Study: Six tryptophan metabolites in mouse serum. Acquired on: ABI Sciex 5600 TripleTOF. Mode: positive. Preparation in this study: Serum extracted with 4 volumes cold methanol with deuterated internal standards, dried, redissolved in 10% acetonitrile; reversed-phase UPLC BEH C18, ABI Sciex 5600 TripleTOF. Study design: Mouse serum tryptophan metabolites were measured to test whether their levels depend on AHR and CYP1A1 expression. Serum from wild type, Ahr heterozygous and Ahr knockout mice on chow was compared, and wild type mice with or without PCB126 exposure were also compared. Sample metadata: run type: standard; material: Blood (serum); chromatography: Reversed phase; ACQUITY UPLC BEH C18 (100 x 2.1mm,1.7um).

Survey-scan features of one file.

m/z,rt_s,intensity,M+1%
178.123,205,1.8e2,-
173.078,205,1.8e2,-
62.866,205,1.2e2,-
77.343,205,9.7e1,-
129.053,205,9.0e1,-
385.315,205,7.0e1,-
89.507,205,4.5e1,-
122.096,207,1.9e2,-
208.133,207,5.2e1,-
356.277,207,5.2e1,-
235.167,207,4.1e1,-
331.818,207,3.9e1,-
341.095,210,1.4e2,-
205.085,210,8.1e1,-
223.988,210,4.8e1,-
120.971,210,3.7e1,-
255.059,212,5.0e2,-
361.234,212,8.6e1,-
294.860,212,7.3e1,-
134.081,212,6.9e1,-
253.835,212,5.4e1,-
184.925,212,5.0e1,-
141.071,212,4.9e1,-
283.828,212,4.8e1,-
245.894,212,4.6e1,-
109.943,212,3.7e1,-
297.106,215,8.6e1,-
187.071,215,7.5e1,-
301.142,215,6.7e1,-
171.099,215,4.9e1,-
416.371,215,4.1e1,-
221.152,215,3.8e1,-
414.272,215,3.7e1,-
217.104,218,7.2e2,-
240.180,218,8.8e1,-
201.074,218,5.9e1,-
331.812,218,4.5e1,-
288.924,218,4.4e1,-
285.277,218,4.3e1,-
195.122,220,7.9e1,-
327.080,220,4.0e1,-
356.281,223,6.6e1,-
76.485,223,3.0e1,-
285.884,225,7.4e1,-
304.888,225,6.9e1,-
126.055,225,3.5e1,-
250.185,225,3.5e1,-
78.999,225,3.1e1,-
186.983,228,7.0e1,-
183.072,228,6.9e1,-
241.253,228,5.5e1,-
80.050,228,5.5e1,-
53.940,228,5.2e1,-
436.341,231,1.6e2,-
128.970,231,1.4e2,-
372.101,231,1.1e2,-
223.065,231,7.2e1,-
219.898,231,7.2e1,-
144.064,231,6.2e1,-
77.998,231,5.9e1,-
110.060,231,5.8e1,-
126.969,231,4.8e1,-
56.049,231,4.1e1,-
156.042,233,1.6e2,-
257.146,233,1.4e2,-
204.097,233,1.3e2,-
371.315,233,1.2e2,-
226.951,233,1.1e2,-
88.075,233,5.4e1,-
216.097,233,5.3e1,-
313.143,236,2.2e2,-
355.112,236,1.2e2,-
275.161,236,1.1e2,-
234.096,236,1.0e2,-
149.025,236,1.0e2,-
271.264,236,7.3e1,-
197.083,236,7.1e1,-
56.155,236,6.5e1,-
235.170,236,5.9e1,-
273.167,236,5.3e1,-
74.060,236,5.0e1,-
69.015,236,4.2e1,-
90.488,236,3.6e1,-
87.944,236,2.4e1,-
371.101,238,1.0e2,-
237.864,238,3.9e1,-
206.045,241,1.6e2,-
157.085,241,1.3e2,-
286.922,241,9.3e1,-
245.893,241,7.7e1,-
121.065,241,6.0e1,-
253.182,241,5.5e1,-
178.123,241,5.4e1,-
139.039,241,2.6e1,-
62.866,244,1.8e2,-
387.843,244,1.2e2,-
291.859,244,1.1e2,-
332.281,244,1.1e2,-
77.343,244,8.7e1,-
159.114,244,6.5e1,-
69.044,244,5.5e1,-
201.072,244,4.2e1,-
123.080,244,4.1e1,-
90.507,244,3.6e1,-
148.977,244,2.7e1,-
82.996,246,1.8e2,-
386.151,246,6.5e1,-
177.091,246,4.9e1,-
130.051,249,3.8e1,-
81.071,249,2.2e1,-
371.107,251,9.9e1,-
126.963,251,8.3e1,-
123.964,251,8.1e1,-
177.056,251,6.3e1,-
261.131,254,8.5e2,-
284.207,254,3.5e2,-
275.111,254,1.2e2,-
68.993,257,2.2e2,-
55.009,257,1.8e2,-
274.091,257,6.2e1,-
348.889,257,5.7e1,-
292.102,257,5.1e1,-
206.947,257,4.7e1,-
304.893,257,3.1e1,-
213.922,257,2.6e1,-
315.154,259,8.3e1,-
336.866,259,5.3e1,-
363.076,259,5.2e1,-
234.945,259,4.8e1,-
337.132,259,4.7e1,-
183.099,262,9.1e1,-
132.965,262,2.7e1,-
149.076,264,5.1e2,-
194.075,264,4.4e2,-
363.080,264,8.8e1,-
172.957,264,8.2e1,-
167.106,264,6.4e1,-
275.855,264,5.3e1,-
190.050,267,2.7e2,-
181.084,267,2.2e2,-
383.975,267,5.2e1,-
177.090,267,5.2e1,-
121.065,267,4.8e1,-
343.837,267,3.5e1,-
294.862,269,9.9e1,-
414.271,269,9.6e1,-
313.905,269,9.3e1,-
229.146,269,8.7e1,-
263.901,269,7.7e1,-
116.974,269,5.4e1,-
174.956,269,4.9e1,-
70.065,269,4.0e1,-
353.869,269,3.9e1,-
90.507,269,3.7e1,-
114.091,272,4.5e2,-
122.963,272,4.2e2,-
241.882,272,1.9e2,-
285.882,272,1.3e2,-
310.115,272,1.2e2,-
62.866,272,1.0e2,-
205.086,272,9.1e1,-
185.114,272,8.3e1,-
225.915,272,7.2e1,-
253.911,272,7.1e1,-
67.998,272,7.1e1,-
327.077,272,6.9e1,-
392.288,275,1.6e2,-
110.008,275,1.0e2,-
215.089,275,9.6e1,-
301.076,275,7.8e1,-
245.098,275,7.4e1,-
136.112,275,6.3e1,-
187.924,275,6.2e1,-
199.097,275,4.8e1,-
225.111,277,8.5e1,-
108.961,277,7.7e1,-
223.093,277,5.8e1,-
167.069,277,3.5e1,-
251.126,277,3.4e1,-
296.861,280,1.0e2,-
184.986,280,9.7e1,-
284.832,280,6.1e1,-
221.153,280,5.7e1,-
237.111,280,4.2e1,-
87.938,280,4.1e1,-
160.964,282,6.8e1,-
536.166,282,6.2e1,-
436.337,282,5.6e1,-
94.965,282,4.0e1,-
179.107,282,3.2e1,-
319.137,285,1.9e2,-
218.924,285,4.1e1,-
141.091,285,4.0e1,-
193.123,285,3.2e1,-
281.051,285,2.9e1,-
90.490,285,2.2e1,-
140.992,288,6.1e1,-
150.128,288,5.4e1,-
288.922,288,3.6e1,-
257.148,290,2.1e2,-
126.961,290,1.2e2,-
207.062,290,1.2e2,-
185.081,290,1.1e2,-
191.935,290,9.9e1,-
195.120,290,9.0e1,-
172.956,290,8.9e1,-
363.074,290,7.7e1,-
140.994,290,7.4e1,-
125.965,290,7.0e1,-
223.096,290,6.9e1,-
151.075,290,4.5e1,-
265.863,290,4.2e1,-
164.922,290,4.0e1,-
83.060,290,3.5e1,-
130.159,293,3.2e2,-
275.163,293,9.7e1,-
213.109,293,7.0e1,-
75.044,293,7.0e1,-
111.967,293,6.5e1,-
234.944,293,6.2e1,-
132.963,293,5.9e1,-
219.173,293,3.8e1,-
331.205,293,2.8e1,-
59.049,295,5.5e1,-
117.959,295,4.7e1,-
155.070,295,3.9e1,-
53.940,295,3.2e1,-
280.163,298,3.3e1,-
76.486,298,2.9e1,-
280.097,301,4.2e1,-
125.059,301,3.9e1,-
116.070,303,9.5e1,-
234.097,303,8.1e1,-
136.061,303,8.0e1,-
191.105,303,7.0e1,-
153.090,303,5.4e1,-
332.281,303,5.1e1,-
231.080,303,5.0e1,-
81.070,303,5.0e1,-
386.155,303,3.9e1,-
123.044,303,2.6e1,-
313.143,306,2.1e2,-
141.069,306,1.6e2,-
371.100,306,1.4e2,-
519.134,306,1.2e2,-
295.856,306,1.2e2,-
81.937,306,9.5e1,-
235.169,306,8.0e1,-
109.944,306,7.6e1,-
279.160,306,6.7e1,-
265.183,306,6.6e1,-
193.085,306,6.1e1,-
161.014,306,6.1e1,-
207.063,306,5.8e1,-
227.063,306,4.8e1,-
88.075,306,4.5e1,-
274.092,308,6.0e1,-
52.005,308,5.4e1,-
445.124,311,1.0e2,-
129.052,311,8.7e1,-
286.922,311,8.6e1,-
181.925,311,6.6e1,-
294.864,311,6.6e1,-
226.954,311,5.5e1,-
108.961,311,5.4e1,-
167.106,311,3.1e1,-
341.093,313,2.0e2,-
356.280,313,1.7e2,-
279.094,313,1.4e2,-
140.996,313,1.4e2,-
182.964,313,1.3e2,-
182.985,313,6.9e1,-
120.968,313,5.6e1,-
56.050,313,4.4e1,-
210.924,313,3.7e1,-
195.123,316,5.2e1,-
314.146,316,4.4e1,-
70.991,316,3.0e1,-
233.076,316,2.9e1,-
385.316,319,1.1e2,-
126.964,319,1.0e2,-
267.119,319,9.3e1,-
157.083,319,9.1e1,-
183.076,319,6.7e1,-
310.205,319,6.3e1,-
171.990,319,6.1e1,-
301.073,319,5.3e1,-
153.091,319,4.8e1,-
165.091,319,4.8e1,-
273.166,319,4.1e1,-
416.372,319,3.3e1,-
171.099,321,2.8e2,-
136.061,321,5.9e1,-
69.012,321,4.2e1,-
151.111,321,2.6e1,-
457.266,324,4.6e2,-
226.952,324,6.2e1,-
331.211,324,4.6e1,-
359.204,326,9.0e1,-
263.900,326,8.3e1,-
236.173,326,7.0e1,-
304.890,326,5.7e1,-
445.118,326,5.7e1,-
296.862,326,5.4e1,-
172.099,326,4.6e1,-
519.139,329,5.1e1,-
143.081,329,4.7e1,-
76.486,329,2.8e1,-
237.942,332,6.2e1,-
90.507,332,5.9e1,-
138.973,332,5.1e1,-
271.117,332,5.1e1,-
123.965,332,4.7e1,-
123.054,332,3.5e1,-
139.076,332,3.0e1,-
55.010,334,1.8e2,-
288.923,334,9.1e1,-
280.097,334,6.4e1,-
207.100,334,5.8e1,-
348.889,334,5.4e1,-
536.166,334,5.0e1,-
257.249,334,4.7e1,-
117.958,334,4.6e1,-
356.112,334,4.6e1,-
183.101,334,4.4e1,-
161.013,334,4.1e1,-
284.836,334,3.6e1,-
215.126,337,2.1e2,-
55.008,337,1.9e2,-
213.111,337,6.5e1,-
169.085,337,6.3e1,-
167.070,337,5.2e1,-
108.080,337,5.1e1,-
193.918,337,4.5e1,-
196.104,337,3.3e1,-
237.111,339,4.9e1,-
279.864,339,4.6e1,-
121.064,339,4.1e1,-
94.965,339,3.4e1,-
310.118,342,9.4e1,-
211.095,342,8.2e1,-
363.075,342,7.6e1,-
193.120,342,6.1e1,-
236.166,342,6.0e1,-
69.009,342,3.4e1,-
144.065,342,3.2e1,-
273.096,345,1.7e2,-
275.891,345,1.6e2,-
185.078,345,9.5e1,-
181.084,345,8.0e1,-
209.080,345,7.4e1,-
315.844,345,4.9e1,-
132.963,345,4.2e1,-
165.089,345,3.5e1,-
313.879,345,3.3e1,-
159.963,347,2.3e2,-
274.097,347,2.1e2,-
84.994,347,1.4e2,-
141.068,347,1.3e2,-
216.097,347,1.2e2,-
78.998,347,1.1e2,-
223.066,347,8.0e1,-
139.041,347,7.9e1,-
310.112,350,2.3e2,-
384.311,350,2.1e2,-
305.157,350,1.6e2,-
303.882,350,1.4e2,-
223.097,350,1.0e2,-
141.092,350,7.6e1,-
219.175,350,7.0e1,-
377.095,350,6.6e1,-
225.914,350,6.1e1,-
136.113,350,4.7e1,-
262.858,350,4.4e1,-
291.860,350,3.5e1,-
75.044,352,7.9e1,-
221.153,352,6.2e1,-
292.104,352,6.0e1,-
229.143,352,5.4e1,-
167.106,355,3.4e1,-
111.968,355,2.9e1,-
155.002,358,1.0e2,-
179.070,358,7.1e1,-
108.959,358,5.4e1,-
69.045,358,4.0e1,-
70.990,358,3.5e1,-
90.489,358,3.4e1,-
127.075,358,2.8e1,-
295.854,360,6.0e1,-
134.081,363,5.7e1,-
237.940,363,4.3e1,-
56.965,363,3.4e1,-
205.085,365,1.0e2,-
157.084,365,5.3e1,-
400.167,365,5.1e1,-
285.883,365,4.9e1,-
298.236,365,4.7e1,-
251.163,365,4.3e1,-
140.962,365,3.6e1,-
191.068,368,1.8e2,-
